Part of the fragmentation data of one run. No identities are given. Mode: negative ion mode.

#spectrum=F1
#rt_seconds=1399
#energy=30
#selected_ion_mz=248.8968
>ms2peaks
112.984/763
154.973/999
$$$$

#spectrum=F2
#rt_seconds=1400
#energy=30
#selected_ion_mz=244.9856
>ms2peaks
112.985/30
118.923/77
180.989/999
$$$$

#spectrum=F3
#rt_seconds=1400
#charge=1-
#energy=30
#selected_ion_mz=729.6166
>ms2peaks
69.020/242
113.879/277
157.875/270
179.136/289
209.845/272
223.820/999
268.775/265
270.301/295
296.997/283
456.906/294
478.217/288
$$$$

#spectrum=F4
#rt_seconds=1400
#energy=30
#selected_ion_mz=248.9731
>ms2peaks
112.984/17
154.973/19
248.973/999
$$$$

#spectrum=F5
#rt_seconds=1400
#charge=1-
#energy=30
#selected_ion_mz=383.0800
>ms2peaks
65.956/23
65.963/22
68.994/122
112.985/999
374.799/23
$$$$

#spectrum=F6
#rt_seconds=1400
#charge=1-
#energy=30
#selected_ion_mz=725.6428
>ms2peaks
69.906/201
93.017/999
94.016/221
112.984/561
266.722/214
411.818/296
538.044/243
547.045/285
556.623/262
633.412/247
674.608/270
$$$$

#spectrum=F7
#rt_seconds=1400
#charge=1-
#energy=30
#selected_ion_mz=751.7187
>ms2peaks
63.047/76
70.033/79
91.021/115
93.017/999
99.999/77
142.881/79
155.853/90
203.802/82
224.014/314
232.166/79
262.015/81
296.953/78
370.055/78
498.267/81
513.599/89
580.763/92
630.222/89
751.718/579
$$$$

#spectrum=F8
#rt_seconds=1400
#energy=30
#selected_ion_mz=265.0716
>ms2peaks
68.995/183
96.959/164
101.035/103
108.011/88
111.956/102
112.985/999
113.034/136
128.009/150
129.012/128
132.879/165
138.879/84
146.091/92
151.056/95
223.786/94
223.998/201
224.012/209
228.061/100
229.094/206
$$$$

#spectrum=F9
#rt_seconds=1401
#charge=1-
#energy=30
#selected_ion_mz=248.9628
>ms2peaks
112.984/796
154.973/999
$$$$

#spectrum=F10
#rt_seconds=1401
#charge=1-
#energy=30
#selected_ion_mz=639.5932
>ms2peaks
71.066/29
73.010/30
90.920/23
91.021/42
93.017/999
112.984/22
131.834/25
188.112/28
198.778/22
212.925/23
219.840/25
343.851/22
356.663/26
388.297/23
412.836/28
612.680/26
619.587/66
639.593/800
$$$$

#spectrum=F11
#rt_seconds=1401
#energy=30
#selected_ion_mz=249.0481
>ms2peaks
112.984/729
154.973/999
249.046/224
$$$$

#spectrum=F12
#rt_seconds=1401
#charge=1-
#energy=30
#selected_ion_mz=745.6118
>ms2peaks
55.930/130
61.987/143
66.000/211
66.003/188
66.014/177
193.995/147
221.211/999
293.261/134
308.968/140
315.738/181
329.689/160
336.665/147
352.085/131
376.090/144
465.521/175
570.517/158
713.525/168
726.312/161
$$$$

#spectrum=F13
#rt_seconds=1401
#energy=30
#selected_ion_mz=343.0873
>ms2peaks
68.994/278
112.984/999
$$$$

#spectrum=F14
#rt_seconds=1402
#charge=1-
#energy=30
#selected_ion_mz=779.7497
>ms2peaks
56.901/101
60.031/109
93.017/999
112.985/177
168.126/111
231.074/120
248.062/125
307.753/114
412.049/129
736.299/152
779.750/436
$$$$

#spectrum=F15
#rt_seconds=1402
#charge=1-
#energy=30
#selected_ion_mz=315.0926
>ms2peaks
68.994/230
112.985/999
$$$$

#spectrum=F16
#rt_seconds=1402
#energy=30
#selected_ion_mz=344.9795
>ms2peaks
68.995/59
112.984/387
194.935/48
264.201/45
280.861/49
280.983/999
$$$$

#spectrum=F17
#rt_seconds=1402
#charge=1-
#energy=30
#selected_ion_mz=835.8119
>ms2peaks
73.954/165
93.017/999
148.939/170
224.822/369
275.010/184
306.205/156
340.913/183
386.199/179
469.729/205
478.674/194
835.815/302
$$$$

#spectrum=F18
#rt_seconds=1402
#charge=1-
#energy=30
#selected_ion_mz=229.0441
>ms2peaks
68.994/259
87.055/27
112.984/999
113.035/33
115.050/38
196.915/23
$$$$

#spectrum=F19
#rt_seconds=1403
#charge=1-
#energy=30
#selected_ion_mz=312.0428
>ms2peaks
68.994/150
112.984/999
221.165/71
$$$$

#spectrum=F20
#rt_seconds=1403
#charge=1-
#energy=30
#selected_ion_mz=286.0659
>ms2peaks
68.995/231
106.985/68
112.985/999
217.979/64
$$$$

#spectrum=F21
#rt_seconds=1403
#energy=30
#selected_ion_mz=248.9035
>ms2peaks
112.985/998
154.973/999
$$$$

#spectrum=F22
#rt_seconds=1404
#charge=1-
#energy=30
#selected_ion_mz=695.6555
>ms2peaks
58.949/41
91.021/49
93.017/999
113.844/46
125.091/48
224.929/123
241.820/46
261.744/42
501.164/47
695.655/647
$$$$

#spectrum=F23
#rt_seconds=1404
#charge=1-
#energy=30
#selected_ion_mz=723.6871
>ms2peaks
77.891/65
91.021/114
93.017/999
165.850/55
237.150/56
249.886/59
338.952/54
369.758/54
380.298/51
723.687/480
$$$$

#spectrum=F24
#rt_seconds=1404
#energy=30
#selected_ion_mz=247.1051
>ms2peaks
57.033/112
59.049/191
87.055/192
93.017/68
103.039/62
112.985/43
113.035/999
131.034/46
201.099/506
219.965/38
223.961/483
$$$$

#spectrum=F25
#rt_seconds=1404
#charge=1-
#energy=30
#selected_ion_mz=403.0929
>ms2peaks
100.932/825
112.984/171
115.920/999
121.977/36
127.037/72
135.010/37
158.975/663
248.790/42
305.803/38
306.142/38
319.786/38
$$$$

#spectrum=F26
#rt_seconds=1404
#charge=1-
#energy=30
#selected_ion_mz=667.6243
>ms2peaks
50.969/28
77.908/30
91.021/43
93.017/999
94.996/38
223.262/126
312.372/32
370.183/37
479.287/34
560.076/35
647.618/60
667.624/598
$$$$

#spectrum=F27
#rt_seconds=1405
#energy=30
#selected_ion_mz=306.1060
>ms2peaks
61.987/999
236.199/22
247.980/25
$$$$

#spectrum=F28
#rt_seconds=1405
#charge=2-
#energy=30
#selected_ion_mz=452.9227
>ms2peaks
66.370/49
66.380/54
66.389/46
69.175/53
78.683/42
96.359/40
100.410/39
112.985/999
116.451/43
180.972/244
221.589/159
221.604/128
248.960/119
301.525/69
403.117/51
572.365/46
690.143/49
757.578/48
$$$$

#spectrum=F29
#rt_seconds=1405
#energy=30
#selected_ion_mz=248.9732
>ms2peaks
112.984/14
154.973/20
248.973/999
$$$$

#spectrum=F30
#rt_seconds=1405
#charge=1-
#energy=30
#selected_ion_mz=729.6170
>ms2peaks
65.884/857
71.052/659
114.021/765
206.133/869
356.301/880
358.376/999
399.183/877
410.780/819
595.877/772
$$$$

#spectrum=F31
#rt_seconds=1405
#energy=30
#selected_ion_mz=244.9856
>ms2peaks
112.984/33
118.923/83
180.989/999
$$$$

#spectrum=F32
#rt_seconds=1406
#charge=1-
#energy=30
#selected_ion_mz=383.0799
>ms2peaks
68.995/137
112.984/999
139.006/23
222.234/79
$$$$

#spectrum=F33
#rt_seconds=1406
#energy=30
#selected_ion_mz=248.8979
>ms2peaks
112.984/829
154.973/999
248.899/263
$$$$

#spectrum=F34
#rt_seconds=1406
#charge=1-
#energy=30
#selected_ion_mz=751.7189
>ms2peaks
53.083/62
79.925/64
91.021/84
93.017/999
114.855/66
133.843/77
153.943/63
191.904/67
210.204/75
341.208/74
342.911/76
349.970/63
435.285/70
543.018/73
751.721/436
$$$$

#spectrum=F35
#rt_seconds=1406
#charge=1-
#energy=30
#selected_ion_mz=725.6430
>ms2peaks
61.073/270
93.017/999
112.984/454
237.044/305
269.945/251
495.733/250
539.381/267
$$$$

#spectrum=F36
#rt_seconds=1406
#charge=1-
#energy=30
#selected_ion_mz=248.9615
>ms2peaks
112.985/699
154.973/999
$$$$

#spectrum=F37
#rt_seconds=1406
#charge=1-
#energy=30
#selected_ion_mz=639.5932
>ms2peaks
64.044/26
93.017/999
94.996/29
112.985/26
125.077/24
223.869/27
302.888/29
410.298/26
619.586/44
639.593/648
$$$$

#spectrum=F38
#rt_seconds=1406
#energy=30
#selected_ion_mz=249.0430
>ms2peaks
112.984/855
154.973/999
$$$$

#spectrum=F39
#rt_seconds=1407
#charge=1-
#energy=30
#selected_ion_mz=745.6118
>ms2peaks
60.973/342
103.950/359
154.978/409
169.905/334
224.099/999
247.259/305
326.278/355
326.855/362
699.610/636
$$$$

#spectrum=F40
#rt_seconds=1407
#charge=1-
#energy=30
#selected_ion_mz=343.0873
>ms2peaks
68.994/252
112.984/999
221.204/79
$$$$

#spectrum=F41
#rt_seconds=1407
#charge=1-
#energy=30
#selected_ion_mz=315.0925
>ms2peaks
68.995/226
112.984/999
220.883/31
$$$$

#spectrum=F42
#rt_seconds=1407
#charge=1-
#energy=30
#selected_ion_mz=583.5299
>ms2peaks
91.021/35
93.017/999
563.522/74
583.530/808
$$$$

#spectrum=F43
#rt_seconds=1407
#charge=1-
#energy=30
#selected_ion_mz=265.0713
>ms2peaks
68.994/158
88.013/95
93.944/81
93.966/70
96.875/84
96.959/101
110.131/81
112.984/999
129.013/105
129.879/79
132.878/185
170.947/209
177.042/89
185.082/83
220.935/702
229.094/237
$$$$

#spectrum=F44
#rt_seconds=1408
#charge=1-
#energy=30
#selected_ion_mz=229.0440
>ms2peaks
68.994/281
87.055/24
112.984/999
113.035/31
115.050/33
196.916/23
$$$$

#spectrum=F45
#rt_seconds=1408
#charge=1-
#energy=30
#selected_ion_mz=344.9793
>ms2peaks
53.029/44
68.995/145
78.005/58
80.075/46
93.017/73
112.984/397
209.947/45
224.821/160
280.983/999
$$$$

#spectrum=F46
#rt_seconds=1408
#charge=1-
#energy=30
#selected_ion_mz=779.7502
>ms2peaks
57.902/135
62.931/129
69.017/121
73.010/158
84.924/111
91.021/161
93.016/999
112.985/170
348.733/141
399.450/138
406.788/122
502.940/127
779.750/413
$$$$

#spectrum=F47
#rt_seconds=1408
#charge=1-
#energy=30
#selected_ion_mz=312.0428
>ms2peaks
68.994/152
112.985/999
$$$$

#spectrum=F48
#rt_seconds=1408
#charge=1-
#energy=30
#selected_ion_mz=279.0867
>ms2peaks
55.025/57
61.987/122
78.068/53
87.055/77
113.034/107
115.050/129
118.992/80
128.009/342
147.035/66
148.014/76
164.827/85
187.120/87
198.806/60
215.115/999
221.162/365
221.175/134
224.963/74
243.110/945
$$$$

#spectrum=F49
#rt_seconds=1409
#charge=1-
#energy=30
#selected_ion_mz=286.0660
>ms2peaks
68.994/219
106.985/46
112.984/999
217.980/37
223.101/26
$$$$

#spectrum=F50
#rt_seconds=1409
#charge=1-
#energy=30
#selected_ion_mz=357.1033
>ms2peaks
68.994/238
112.984/999
220.784/25
$$$$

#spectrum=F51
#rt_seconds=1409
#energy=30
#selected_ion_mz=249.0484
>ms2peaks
112.984/697
154.973/999
249.046/275
$$$$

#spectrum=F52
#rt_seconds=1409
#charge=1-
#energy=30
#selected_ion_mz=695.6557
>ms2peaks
56.037/40
74.970/45
86.123/43
91.021/67
93.017/999
98.868/45
224.925/111
224.935/41
423.097/40
695.656/728
$$$$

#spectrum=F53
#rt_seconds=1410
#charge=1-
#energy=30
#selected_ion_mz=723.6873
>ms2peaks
52.041/47
91.021/53
93.017/999
198.248/52
241.926/47
649.355/59
723.686/620
$$$$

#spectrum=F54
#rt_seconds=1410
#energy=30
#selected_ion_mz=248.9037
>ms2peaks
112.984/768
154.973/999
$$$$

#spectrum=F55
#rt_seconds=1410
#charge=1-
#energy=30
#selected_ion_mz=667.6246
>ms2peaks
60.906/31
60.907/36
60.942/26
68.972/29
73.010/31
91.021/48
91.085/42
93.017/999
112.984/30
211.831/38
222.034/93
222.047/79
314.756/28
398.282/31
423.286/35
536.158/40
647.617/51
667.624/564
$$$$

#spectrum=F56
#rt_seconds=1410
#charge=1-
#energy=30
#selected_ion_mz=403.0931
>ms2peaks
52.061/33
52.972/36
65.952/32
65.959/39
65.967/42
68.995/35
100.932/746
112.985/151
115.920/999
127.037/86
134.089/26
139.014/29
154.932/45
158.975/718
298.150/34
310.853/38
367.850/36
390.294/47
$$$$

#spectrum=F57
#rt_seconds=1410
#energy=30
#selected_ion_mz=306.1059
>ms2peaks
61.987/999
223.251/33
223.265/32
247.979/29
$$$$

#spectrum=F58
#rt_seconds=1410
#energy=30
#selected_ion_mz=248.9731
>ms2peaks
112.984/18
154.973/19
248.973/999
$$$$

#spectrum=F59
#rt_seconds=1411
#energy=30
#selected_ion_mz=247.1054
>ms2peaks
57.033/93
59.049/190
66.010/35
87.055/204
103.039/115
112.984/43
113.035/999
131.034/95
140.109/38
201.099/509
207.890/42
219.103/42
223.961/418
$$$$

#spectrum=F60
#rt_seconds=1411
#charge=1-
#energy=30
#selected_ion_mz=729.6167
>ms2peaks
65.900/999
67.029/831
76.918/727
91.079/903
103.061/763
126.946/780
177.875/734
235.946/812
239.185/793
387.064/787
425.735/806
583.853/931
$$$$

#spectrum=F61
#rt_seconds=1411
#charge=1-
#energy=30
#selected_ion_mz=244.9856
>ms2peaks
112.985/20
118.923/72
180.989/999
$$$$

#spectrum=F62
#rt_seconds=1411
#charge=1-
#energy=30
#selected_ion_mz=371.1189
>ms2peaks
68.994/254
72.962/29
112.984/999
126.904/62
148.012/27
159.841/30
180.146/28
215.114/41
315.178/50
328.673/32
$$$$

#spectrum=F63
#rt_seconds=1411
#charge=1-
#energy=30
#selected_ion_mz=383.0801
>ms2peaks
68.994/101
112.985/999
190.186/21
234.114/23
329.127/21
$$$$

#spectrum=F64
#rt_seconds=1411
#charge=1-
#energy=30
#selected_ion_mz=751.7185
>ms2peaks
77.937/96
93.017/999
149.068/108
171.808/94
360.228/100
687.001/99
751.720/502
$$$$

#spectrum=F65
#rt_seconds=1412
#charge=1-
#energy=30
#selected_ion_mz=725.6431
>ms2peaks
93.016/999
93.892/213
112.984/410
155.948/215
160.814/221
166.025/202
183.828/218
366.851/214
547.591/225
$$$$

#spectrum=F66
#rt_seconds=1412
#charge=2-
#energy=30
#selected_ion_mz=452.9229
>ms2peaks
98.906/42
112.985/999
180.972/293
221.586/77
221.599/235
221.612/70
225.164/46
248.960/128
301.531/62
321.789/50
395.763/48
397.745/47
426.900/43
629.256/51
694.163/46
698.105/48
841.637/52
844.255/47
$$$$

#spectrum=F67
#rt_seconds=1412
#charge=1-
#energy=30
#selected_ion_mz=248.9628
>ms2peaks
112.984/766
154.973/999
$$$$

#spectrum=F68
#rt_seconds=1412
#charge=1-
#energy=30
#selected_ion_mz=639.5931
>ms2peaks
57.921/20
66.047/22
91.021/34
93.017/999
166.036/26
506.897/26
619.588/56
639.592/711
$$$$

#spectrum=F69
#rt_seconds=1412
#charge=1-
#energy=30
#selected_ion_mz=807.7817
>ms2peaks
91.021/158
93.017/999
348.129/148
374.007/150
446.946/180
807.775/227
$$$$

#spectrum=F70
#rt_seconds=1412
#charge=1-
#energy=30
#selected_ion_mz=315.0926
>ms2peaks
68.994/215
112.984/999
$$$$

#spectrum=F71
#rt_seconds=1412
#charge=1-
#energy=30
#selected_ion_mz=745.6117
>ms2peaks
56.083/638
66.075/565
107.109/559
135.833/576
142.867/644
264.905/587
331.253/625
359.867/756
374.390/712
398.918/616
616.537/618
699.608/999
731.169/629
$$$$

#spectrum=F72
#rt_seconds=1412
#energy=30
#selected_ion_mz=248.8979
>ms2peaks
112.984/747
154.973/999
248.901/275
$$$$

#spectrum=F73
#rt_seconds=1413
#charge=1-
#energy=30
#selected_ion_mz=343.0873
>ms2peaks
68.994/211
112.984/999
$$$$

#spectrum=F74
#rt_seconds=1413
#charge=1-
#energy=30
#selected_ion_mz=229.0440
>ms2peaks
68.995/266
87.055/24
112.985/999
113.035/29
115.050/34
196.916/21
$$$$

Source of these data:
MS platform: Thermo Q Exactive HF-X Orbitrap
Preparation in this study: Plasma fractionated by FPLC (Superose 6); lipids extracted with MTBE/methanol/water with SPLASH internal standard; reversed-phase C30 LC-MS, Q Exactive HF-X, polarity switching, 200-1400 m/z.
Method: reversed phase C30, polarity switching
Run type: pooled QC
Run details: sample source: Plasma VLDL Fraction; material: Blood (plasma); chromatography: Reversed phase; Thermo Accucore C30 (150 x 2.1 mm, 2.6 µm)
Dataset: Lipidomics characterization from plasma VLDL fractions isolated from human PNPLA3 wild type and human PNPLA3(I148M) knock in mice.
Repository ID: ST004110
